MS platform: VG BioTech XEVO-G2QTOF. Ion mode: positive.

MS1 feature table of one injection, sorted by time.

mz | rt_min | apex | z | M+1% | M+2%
169.976 | 8.47 | 2.6e2 | - | - | -
171.151 | 8.47 | 2.8e2 | - | - | -
158.003 | 8.47 | 2.8e2 | - | - | -
171.991 | 8.47 | 2.6e2 | - | - | -
129.128 | 8.47 | 5.3e2 | - | - | -
139.989 | 8.48 | 3.9e2 | - | - | -
154.993 | 8.48 | 3.1e2 | - | - | -
199.992 | 8.48 | 2.8e2 | - | - | -
154.990 | 8.49 | 4.0e2 | - | - | -
111.521 | 8.50 | 6.1e2 | - | - | -
130.966 | 8.50 | 6.1e2 | - | - | -
113.964 | 8.50 | 3.0e2 | - | - | -
186.980 | 8.51 | 2.8e2 | - | - | -
111.523 | 8.51 | 5.1e2 | - | - | -
171.150 | 8.51 | 3.0e2 | - | - | -
169.979 | 8.52 | 3.4e2 | - | - | -
137.989 | 8.52 | 2.9e2 | - | - | -
139.986 | 8.52 | 3.0e2 | - | - | -
154.992 | 8.53 | 3.3e2 | 1 | 17 | -
112.520 | 8.53 | 3.6e2 | - | - | -
158.003 | 8.54 | 3.9e2 | - | - | -
154.988 | 8.54 | 3.3e2 | - | - | -
171.994 | 8.54 | 3.5e2 | - | - | -
139.989 | 8.54 | 3.4e2 | - | - | -
154.991 | 8.55 | 4.3e2 | - | - | -
113.964 | 8.55 | 3.6e2 | - | - | -
113.017 | 8.56 | 3.6e2 | - | - | -
112.517 | 8.56 | 2.8e2 | - | - | -
169.977 | 8.56 | 2.9e2 | - | - | -
137.987 | 8.57 | 2.8e2 | - | - | -
130.967 | 8.57 | 4.5e2 | - | - | -
199.987 | 8.58 | 3.0e2 | - | - | -
158.003 | 8.58 | 2.9e2 | - | - | -
223.989 | 8.58 | 2.8e2 | - | - | -
184.989 | 8.58 | 5.0e2 | - | - | -
128.952 | 8.59 | 4.2e2 | - | - | -
130.967 | 8.60 | 5.0e2 | - | - | -
219.176 | 8.60 | 6.2e2 | - | - | -
139.988 | 8.60 | 4.4e2 | - | - | -
111.518 | 8.61 | 2.9e2 | - | - | -
158.005 | 8.61 | 2.8e2 | - | - | -
169.977 | 8.62 | 3.5e2 | - | - | -
113.963 | 8.62 | 3.5e2 | - | - | -
186.982 | 8.62 | 3.6e2 | - | - | -
109.023 | 8.62 | 3.2e2 | - | - | -
199.991 | 8.63 | 3.1e2 | - | - | -
141.963 | 8.63 | 2.7e2 | - | - | -
223.989 | 8.63 | 2.8e2 | - | - | -
182.988 | 8.64 | 5.0e2 | - | - | -
154.989 | 8.64 | 4.1e2 | - | - | -
139.986 | 8.64 | 3.5e2 | - | - | -
137.989 | 8.64 | 2.8e2 | - | - | -
112.520 | 8.64 | 4.2e2 | - | - | -
128.952 | 8.64 | 3.0e2 | - | - | -
158.004 | 8.64 | 2.8e2 | - | - | -
113.016 | 8.65 | 4.0e2 | - | - | -
153.981 | 8.65 | 2.6e2 | - | - | -
128.949 | 8.65 | 3.0e2 | - | - | -
141.961 | 8.66 | 4.4e2 | - | - | -
158.001 | 8.66 | 2.7e2 | - | - | -
195.996 | 8.67 | 2.6e2 | - | - | -
110.521 | 8.67 | 3.4e2 | - | - | -
141.963 | 8.67 | 3.9e2 | - | - | -
171.992 | 8.67 | 3.0e2 | - | - | -
182.985 | 8.68 | 5.0e2 | - | - | -
182.961 | 8.68 | 2.7e2 | - | - | -
111.117 | 8.69 | 4.0e2 | - | - | -
182.961 | 8.69 | 2.9e2 | - | - | -
199.988 | 8.69 | 2.6e2 | - | - | -
199.169 | 8.70 | 3.0e2 | - | - | -
137.990 | 8.70 | 2.7e2 | - | - | -
186.983 | 8.71 | 3.8e2 | - | - | -
112.518 | 8.72 | 4.4e2 | - | - | -
219.172 | 8.73 | 2.7e2 | - | - | -
141.958 | 8.73 | 5.1e2 | - | - | -
130.967 | 8.73 | 5.2e2 | - | - | -
182.986 | 8.73 | 5.8e2 | - | - | -
113.017 | 8.74 | 3.9e2 | - | - | -
139.988 | 8.74 | 4.7e2 | - | - | -
186.981 | 8.75 | 4.1e2 | - | - | -
110.520 | 8.75 | 3.4e2 | - | - | -
113.019 | 8.76 | 2.6e2 | - | - | -
158.002 | 8.76 | 2.9e2 | - | - | -
199.984 | 8.77 | 3.9e2 | - | - | -
139.990 | 8.77 | 2.6e2 | - | - | -
113.963 | 8.77 | 3.3e2 | - | - | -
113.017 | 8.78 | 4.2e2 | - | - | -
186.981 | 8.78 | 3.3e2 | - | - | -
128.950 | 8.79 | 3.6e2 | - | - | -
159.962 | 8.79 | 2.7e2 | - | - | -
110.523 | 8.80 | 4.0e2 | - | - | -
171.147 | 8.82 | 2.8e2 | - | - | -
130.967 | 8.82 | 3.8e2 | - | - | -
186.980 | 8.82 | 3.2e2 | - | - | -
110.521 | 8.83 | 3.5e2 | - | - | -
159.965 | 8.83 | 2.8e2 | - | - | -
182.984 | 8.84 | 6.0e2 | - | - | -
113.016 | 8.85 | 4.1e2 | - | - | -
111.524 | 8.85 | 4.4e2 | - | - | -
186.982 | 8.85 | 2.9e2 | - | - | -
